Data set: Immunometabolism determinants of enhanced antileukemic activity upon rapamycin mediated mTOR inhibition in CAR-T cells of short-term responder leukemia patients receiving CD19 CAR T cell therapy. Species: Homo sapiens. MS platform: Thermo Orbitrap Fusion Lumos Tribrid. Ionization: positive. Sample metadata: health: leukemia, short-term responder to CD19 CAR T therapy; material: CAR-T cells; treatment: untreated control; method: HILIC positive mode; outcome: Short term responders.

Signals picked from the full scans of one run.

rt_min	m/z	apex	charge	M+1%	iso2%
12.50	353.9206	1.4e5	-	-	-
12.50	598.8401	1.2e5	-	-	-
12.50	476.9177	1.2e5	-	-	-
12.51	297.9910	1.6e5	-	-	-
12.51	278.8759	1.4e5	-	-	-
12.52	124.0869	3.3e5	-	-	-
12.54	102.1277	5.8e5	-	-	-
12.54	125.1073	5.3e5	-	-	-
12.54	130.0499	3.7e5	-	-	-
12.54	350.8576	2.6e5	-	-	-
12.54	188.1758	2.5e5	-	-	-
12.54	391.8843	2.3e5	-	-	-
12.54	420.8975	2.2e5	-	-	-
12.54	518.8739	1.6e5	-	-	-
12.54	450.8300	1.4e5	-	-	-
12.54	352.8530	1.4e5	-	-	-
12.55	460.8242	4.6e5	1	7	-
12.55	293.0982	4.6e5	1	11	-
12.55	414.8843	4.5e5	-	-	-
12.55	106.0862	3.6e5	-	-	-
12.55	528.8383	3.2e5	-	-	-
12.55	88.0393	2.4e5	-	-	-
12.55	522.8452	2.2e5	1	14	-
12.55	338.9016	1.9e5	-	-	-
12.55	116.0342	1.2e5	-	-	-
12.56	118.1226	1.0e6	-	-	-
12.57	120.9661	6.7e5	-	-	-
12.57	156.0268	2.4e5	-	-	-
12.57	549.8976	1.8e5	-	-	-
12.58	306.0756	3.3e5	1	18	-
12.59	81.0447	3.9e5	-	-	-
12.59	104.9923	2.6e5	-	-	-
12.60	364.9671	2.4e5	-	-	-
12.60	414.0018	1.7e5	-	-	-
12.61	358.8761	4.1e5	-	-	-
12.62	386.9492	2.2e5	-	-	-
12.62	295.9030	1.4e5	-	-	-
12.63	102.1277	5.7e5	-	-	-
12.63	125.1073	5.4e5	-	-	-
12.63	346.0410	3.7e5	-	-	-
12.63	112.0505	3.4e5	-	-	-
12.63	227.1141	3.2e5	1	13	-
12.63	357.9340	1.3e5	-	-	-
12.64	470.8162	1.3e5	-	-	-
12.65	98.9842	1.3e6	-	-	-
12.65	236.9571	3.3e5	-	-	-
12.66	142.9481	1.1e6	-	-	-
12.66	386.0471	6.3e5	1	11	-
12.66	324.9281	5.1e5	-	-	-
12.66	152.0567	3.7e5	-	-	-
12.66	240.9251	3.5e5	-	-	-
12.66	293.9076	3.1e5	-	-	-
12.67	350.8955	1.8e5	-	-	-
12.67	243.0265	1.4e5	-	-	-
12.68	104.9923	4.0e5	-	-	-
12.69	664.1159	3.1e5	1	28	-
12.69	422.9050	1.4e5	-	-	-
12.70	582.0606	3.6e5	1	21	-
12.71	125.1073	5.6e5	-	-	-
12.71	276.1191	5.4e5	1	11	-
12.71	124.0869	4.0e5	-	-	-
12.71	373.9114	2.1e5	-	-	-
12.71	293.9454	1.2e5	-	-	-
12.71	298.1012	1.2e5	-	-	-
12.72	332.8850	6.9e5	-	-	-
12.72	283.0191	2.9e5	-	-	-
12.72	380.8580	1.7e5	-	-	-
12.72	346.9099	1.4e5	-	-	-
12.72	436.8657	1.2e5	-	-	-
12.73	262.9070	4.0e5	-	-	-
12.73	452.8436	4.0e5	-	-	-
12.73	81.0447	3.8e5	-	-	-
12.73	354.8668	3.1e5	-	-	-
12.73	278.0636	1.2e5	-	-	-
12.74	130.0974	3.8e5	-	-	-
12.74	261.0371	2.1e5	-	-	-
12.74	238.9526	1.4e5	-	-	-
12.74	289.9807	1.2e5	-	-	-
12.75	104.9923	4.3e5	-	-	-
12.75	138.0549	3.0e5	-	-	-
12.75	96.0444	1.7e5	-	-	-
12.76	608.0888	9.9e5	1	19	4
12.76	335.0739	6.8e5	1	11	-
12.76	630.0704	3.2e5	1	25	-
12.76	204.0866	2.9e5	-	-	-
12.76	186.0761	2.3e5	-	-	-
12.76	426.9913	2.0e5	-	-	-
12.76	357.0557	1.5e5	-	-	-
12.76	706.0651	1.4e5	-	-	-
12.76	144.0656	1.4e5	-	-	-
12.76	489.1144	1.3e5	-	-	-
12.78	124.0869	3.8e5	-	-	-
12.79	111.0553	2.0e5	-	-	-
12.80	295.0780	7.8e5	1	7	-
12.80	106.0863	5.7e5	-	-	-
12.80	176.1159	5.5e5	1	6	-
12.80	273.0372	2.3e5	-	-	-
12.80	409.0197	2.1e5	-	-	-
12.80	179.0907	1.9e5	-	-	-
12.80	506.9962	1.9e5	-	-	-
12.80	477.0575	1.6e5	-	-	-
12.81	447.0676	3.7e5	-	-	-
12.81	112.0506	2.0e5	-	-	-
12.81	329.0157	1.8e5	-	-	-
12.81	72.0808	1.6e5	-	-	-
12.81	346.0410	1.6e5	-	-	-
12.82	118.1227	9.7e5	-	-	-
12.82	112.0869	4.7e5	-	-	-
12.82	158.0924	3.8e5	-	-	-
12.82	317.0599	2.1e5	-	-	-
12.82	349.2307	1.7e5	-	-	-
12.83	116.0706	3.8e5	-	-	-
12.83	174.0876	3.7e5	-	-	-
12.83	70.0651	3.2e5	-	-	-
12.83	110.0713	2.2e5	-	-	-
12.83	148.1081	1.8e5	-	-	-
12.84	104.9923	4.8e5	-	-	-
12.84	225.0160	1.2e5	-	-	-
12.85	169.0948	3.0e5	-	-	-
12.85	322.0700	1.9e5	-	-	-
12.86	130.0864	1.0e6	1	6	-
12.86	102.1277	5.7e5	-	-	-
12.86	131.1009	4.8e5	-	-	-
12.86	146.0925	4.7e5	-	-	-
12.86	128.0819	1.7e5	-	-	-
12.86	148.1162	1.6e5	-	-	-
12.86	132.0768	1.2e5	-	-	-
12.87	83.0604	1.1e6	-	-	-
12.87	84.0808	5.5e5	-	-	-
12.87	81.0447	3.5e5	-	-	-
12.87	294.0059	1.1e5	-	-	-
12.88	447.1981	1.8e5	-	-	-
12.89	295.0684	4.5e5	1	7	-
12.89	115.0866	2.4e5	-	-	-
12.89	584.0885	6.3e5	1	18	-
12.89	124.0869	3.7e5	-	-	-
12.89	589.0438	3.6e5	1	21	-
12.89	277.1031	3.2e5	1	13	-
12.89	218.9748	2.9e5	-	-	-
12.89	120.9662	2.3e5	-	-	-
12.89	262.8880	2.1e5	-	-	-
12.89	373.9016	1.9e5	-	-	-
12.89	332.8752	1.7e5	-	-	-
12.90	133.0972	1.0e6	1	6	-
12.90	116.0706	9.0e5	1	6	-
12.90	142.9386	5.9e5	-	-	-
12.90	130.1590	2.9e5	1	9	-
12.90	426.9913	2.7e5	-	-	-
12.90	275.9252	2.5e5	-	-	-
12.90	422.0360	2.2e5	-	-	-
12.90	430.8512	1.8e5	-	-	-
12.90	322.0774	1.6e5	-	-	-
12.90	97.0284	1.4e5	-	-	-
12.90	502.9861	1.4e5	-	-	-
12.90	354.8571	1.2e5	-	-	-
12.91	102.1277	6.1e5	-	-	-
12.92	156.0420	3.0e5	-	-	-
12.94	102.1277	5.6e5	-	-	-
12.94	356.0757	3.3e5	1	12	-
12.95	212.0431	8.9e5	1	5	-
12.95	118.1226	8.2e5	-	-	-
12.95	104.9923	5.8e5	-	-	-
12.95	444.0315	1.4e5	-	-	-
12.95	262.8976	1.2e5	-	-	-
12.96	155.0791	1.2e5	-	-	-
12.97	142.0264	1.2e5	-	-	-
12.98	81.0447	3.3e5	-	-	-
13.00	118.1226	8.0e5	-	-	-
13.00	340.0809	6.2e5	1	10	-
13.00	362.0629	1.9e5	-	-	-
13.00	249.0719	1.2e5	-	-	-
13.01	102.1277	5.5e5	-	-	-
13.01	170.0577	1.7e5	-	-	-
13.02	125.1074	6.2e5	-	-	-
13.02	380.8580	1.4e5	-	-	-
13.03	74.0964	1.1e6	-	-	-
13.04	81.0447	3.2e5	-	-	-
13.04	291.1302	2.2e5	-	-	-
13.05	124.0869	3.3e5	-	-	-
13.05	324.9282	3.0e5	-	-	-
13.05	240.9251	2.1e5	-	-	-
13.06	142.9481	9.3e5	-	-	-
13.06	157.9746	6.1e5	-	-	-
13.06	430.8617	5.5e5	-	-	-
13.06	332.8850	5.3e5	-	-	-
13.06	196.0040	3.5e5	-	-	-
13.06	200.0046	2.6e5	-	-	-
13.06	159.9700	2.5e5	-	-	-
13.06	202.9942	2.4e5	-	-	-
13.09	262.9070	4.4e5	-	-	-
13.10	263.0132	3.4e5	-	-	-
13.12	141.9834	2.2e5	-	-	-
13.12	243.0271	1.4e5	-	-	-
13.12	242.0347	1.1e5	-	-	-
13.13	74.0964	1.1e6	-	-	-
13.13	124.0869	3.7e5	-	-	-
13.13	164.9300	1.3e5	-	-	-
13.14	275.9346	9.9e5	-	-	-
13.14	118.1227	7.6e5	-	-	-
13.14	452.8434	3.1e5	-	-	-
13.14	259.9602	1.2e5	-	-	-
13.15	154.9774	4.3e5	-	-	-
13.15	373.9116	1.6e5	-	-	-
13.17	399.1444	1.8e5	-	-	-
13.18	354.8668	4.2e5	-	-	-
13.18	405.0094	1.4e5	-	-	-
13.19	139.9880	5.8e5	-	-	-
13.21	124.0870	3.4e5	1	10	-
13.22	427.0951	1.4e6	1	16	9
13.22	449.0770	3.3e5	1	20	-
13.23	102.1278	5.4e5	-	-	-
13.23	326.0142	2.1e5	-	-	-
13.24	206.0553	1.0e6	1	7	-
13.24	104.9923	6.7e5	-	-	-
13.24	106.0863	5.9e5	-	-	-
13.24	125.1074	5.5e5	-	-	-
13.25	228.0198	2.8e5	-	-	-
13.26	256.8898	2.5e5	-	-	-
13.27	74.0964	1.1e6	-	-	-
13.27	185.0767	5.6e5	1	15	-
13.27	613.1586	2.3e5	1	30	-
13.27	376.8486	1.6e5	-	-	-
13.27	350.8955	1.4e5	-	-	-
13.28	304.0324	2.1e5	-	-	-
13.30	156.0768	8.4e5	-	-	-
13.30	177.9577	3.7e5	-	-	-
13.30	98.9752	2.4e5	-	-	-
13.31	102.1278	5.1e5	-	-	-
13.31	102.0914	3.2e5	-	-	-
13.31	282.0415	1.6e5	-	-	-
13.31	229.0039	1.4e5	-	-	-
13.32	428.0366	2.1e5	-	-	-
13.32	122.0812	2.0e5	-	-	-
13.32	118.0863	1.9e5	-	-	-
13.33	104.9923	6.4e5	-	-	-
13.33	297.9167	2.0e5	-	-	-
13.34	202.0002	2.0e5	-	-	-
13.37	124.0869	3.4e5	-	-	-
13.37	195.9683	2.1e5	-	-	-
13.37	474.8251	1.2e5	-	-	-
13.38	218.9844	1.1e6	-	-	-
13.38	252.0198	4.2e5	-	-	-
13.38	102.0914	3.1e5	-	-	-
13.38	120.1019	2.8e5	-	-	-
13.38	210.9931	2.1e5	-	-	-
13.39	74.0964	1.1e6	-	-	-
13.39	97.9913	2.8e5	-	-	-
13.39	293.9454	1.4e5	-	-	-
13.45	436.8661	2.1e5	-	-	-
13.46	125.1073	5.4e5	-	-	-
13.46	300.9843	1.7e5	-	-	-
13.47	414.8843	3.7e5	1	17	-
13.47	97.9913	2.9e5	-	-	-
13.47	322.9158	1.1e5	-	-	-
13.47	357.9341	3.1e5	1	19	-
13.47	316.9074	1.5e5	-	-	-
13.48	83.0604	9.6e5	-	-	-
13.48	165.0009	1.6e5	-	-	-
13.49	143.0357	1.9e5	-	-	-
13.49	305.0038	1.3e5	-	-	-
13.50	222.0014	1.4e6	1	13	16
13.50	203.0067	7.4e5	1	12	-
13.50	259.9573	5.7e5	-	-	-
13.50	240.0120	2.7e5	-	-	-
13.50	247.0042	2.3e5	-	-	-
13.50	300.0244	1.5e5	-	-	-
13.50	266.0640	1.4e5	-	-	-
13.51	183.0616	6.5e5	1	14	17
13.51	102.0913	3.0e5	-	-	-
13.51	138.0275	2.0e5	-	-	-
13.51	357.9244	1.2e5	-	-	-
13.51	206.0275	1.1e5	-	-	-
13.52	166.0517	9.6e5	1	13	-
13.52	102.1277	5.3e5	-	-	-
13.52	202.0561	4.2e5	-	-	-
13.52	267.0478	3.9e5	1	30	32
13.52	277.9677	2.3e5	-	-	-
13.52	379.9159	2.0e5	-	-	-
13.52	301.9832	1.1e5	-	-	-
13.53	307.0628	2.1e5	-	-	-
13.53	123.0404	1.9e5	-	-	-
13.54	281.9391	2.5e5	-	-	-
13.54	266.0361	1.9e5	-	-	-
13.54	299.9863	1.7e5	-	-	-
13.56	284.0468	1.7e5	-	-	-
13.57	74.0964	9.4e5	-	-	-
13.57	243.9834	3.1e5	-	-	-
13.57	160.0455	1.3e5	-	-	-
13.59	118.1226	6.0e5	-	-	-
13.59	282.0137	6.0e5	1	17	-
13.59	319.9694	2.6e5	-	-	-
13.59	175.0013	2.2e5	-	-	-
13.60	106.0862	5.7e5	-	-	-
13.60	322.9903	1.5e5	-	-	-
13.60	205.0041	1.4e5	-	-	-
13.61	125.1073	5.6e5	-	-	-
13.63	102.1277	4.6e5	-	-	-
13.65	74.0964	9.8e5	-	-	-
13.65	104.9923	5.9e5	-	-	-
13.65	130.1591	3.4e5	-	-	-
13.65	175.9853	2.1e5	-	-	-
13.68	125.1073	5.8e5	-	-	-
13.68	139.0180	2.0e5	-	-	-
13.69	106.0863	5.6e5	-	-	-
13.69	98.9752	3.0e5	-	-	-
13.71	181.0250	1.1e5	-	-	-
13.72	124.0870	3.2e5	-	-	-
13.76	125.1074	5.8e5	-	-	-
13.77	97.9913	3.5e5	-	-	-
13.78	106.0863	5.4e5	-	-	-
13.78	152.0473	2.7e5	-	-	-
13.78	272.8625	1.2e5	-	-	-
13.79	125.1074	5.5e5	-	-	-
13.81	102.1278	4.5e5	-	-	-
13.82	193.9301	3.7e5	-	-	-
13.82	234.9568	3.6e5	-	-	-
13.84	74.0964	9.5e5	-	-	-
13.84	291.9072	4.7e5	-	-	-
13.84	124.0869	2.9e5	-	-	-
13.85	125.1073	5.4e5	-	-	-
13.85	234.9069	2.5e5	-	-	-
13.85	248.1062	1.7e5	-	-	-
13.85	370.8392	1.6e5	-	-	-
13.87	313.8891	1.6e5	-	-	-
13.89	124.0869	2.6e5	-	-	-
13.89	348.8573	1.7e5	-	-	-
13.89	253.9513	3.5e5	-	-	-
13.91	98.9752	3.1e5	-	-	-
13.92	124.0869	2.9e5	-	-	-
13.95	153.9790	2.8e5	-	-	-
13.96	125.1074	5.2e5	-	-	-
13.96	97.9913	4.0e5	-	-	-
13.96	156.9777	1.8e5	-	-	-
13.96	169.9773	1.2e5	-	-	-
13.97	118.1227	4.7e5	-	-	-
13.98	112.9784	1.9e5	-	-	-
14.00	74.0964	9.3e5	-	-	-
14.00	143.9948	1.8e5	-	-	-
14.01	218.0337	2.1e5	-	-	-
14.03	118.1227	5.1e5	-	-	-
14.03	111.9844	2.0e5	-	-	-
14.03	154.9903	1.4e5	-	-	-
14.04	106.0863	5.2e5	-	-	-
14.05	126.1365	1.6e5	-	-	-
14.06	198.0042	2.0e5	-	-	-
14.07	74.0964	9.7e5	-	-	-
14.07	125.1074	5.0e5	-	-	-
14.07	124.0870	2.7e5	-	-	-
14.08	98.9752	3.4e5	-	-	-
14.08	272.9370	1.2e5	-	-	-
14.09	196.9509	4.6e5	-	-	-
14.09	313.9637	3.8e5	-	-	-
14.09	195.0056	2.3e5	-	-	-
14.09	113.9637	1.7e5	-	-	-
14.10	125.1074	4.6e5	-	-	-
14.10	97.9914	4.1e5	-	-	-
14.13	173.9849	5.9e5	-	-	-
14.14	74.0964	8.7e5	-	-	-
14.14	237.9789	6.1e5	1	5	-
14.14	199.0390	3.6e5	1	10	-
14.18	102.1278	4.6e5	-	-	-
14.19	351.9192	2.0e5	-	-	-
14.20	124.0870	2.3e5	-	-	-
14.22	106.0863	5.2e5	-	-	-
14.22	125.1074	4.7e5	-	-	-
14.27	98.9752	3.4e5	-	-	-
14.28	74.0964	9.1e5	-	-	-
14.31	102.1278	4.7e5	-	-	-
14.32	125.1073	4.5e5	-	-	-
14.34	104.9923	5.9e5	-	-	-
14.34	165.9654	2.8e5	1	17	-
14.35	74.0964	9.4e5	-	-	-
14.35	106.0863	5.1e5	-	-	-
14.35	125.1073	4.7e5	-	-	-
14.35	215.0114	1.6e5	-	-	-
14.39	74.0964	8.7e5	-	-	-
14.39	204.9949	3.9e5	-	-	-
14.40	206.9919	2.1e5	-	-	-
14.41	163.9685	4.8e5	-	-	-
14.41	208.9907	1.4e5	-	-	-
14.42	106.0863	5.5e5	-	-	-
14.42	124.0869	2.7e5	-	-	-
14.43	74.0964	9.0e5	-	-	-
14.43	167.9642	2.2e5	-	-	-
14.44	278.9541	2.2e5	-	-	-
14.47	98.9752	3.4e5	-	-	-
14.47	315.9640	1.6e5	-	-	-
14.47	280.9543	1.5e5	-	-	-
14.50	74.0964	9.6e5	-	-	-
14.51	125.1074	5.4e5	-	-	-
14.51	104.9923	5.4e5	-	-	-
14.51	256.9645	1.9e5	-	-	-
14.53	98.9752	3.1e5	-	-	-
14.53	124.0870	2.6e5	-	-	-
14.53	335.9466	2.0e5	-	-	-
14.55	104.9923	6.3e5	-	-	-
14.55	198.9893	1.8e5	-	-	-
14.56	180.9786	1.0e6	-	-	-
14.56	106.0863	5.0e5	-	-	-
14.58	118.1227	4.4e5	1	10	-
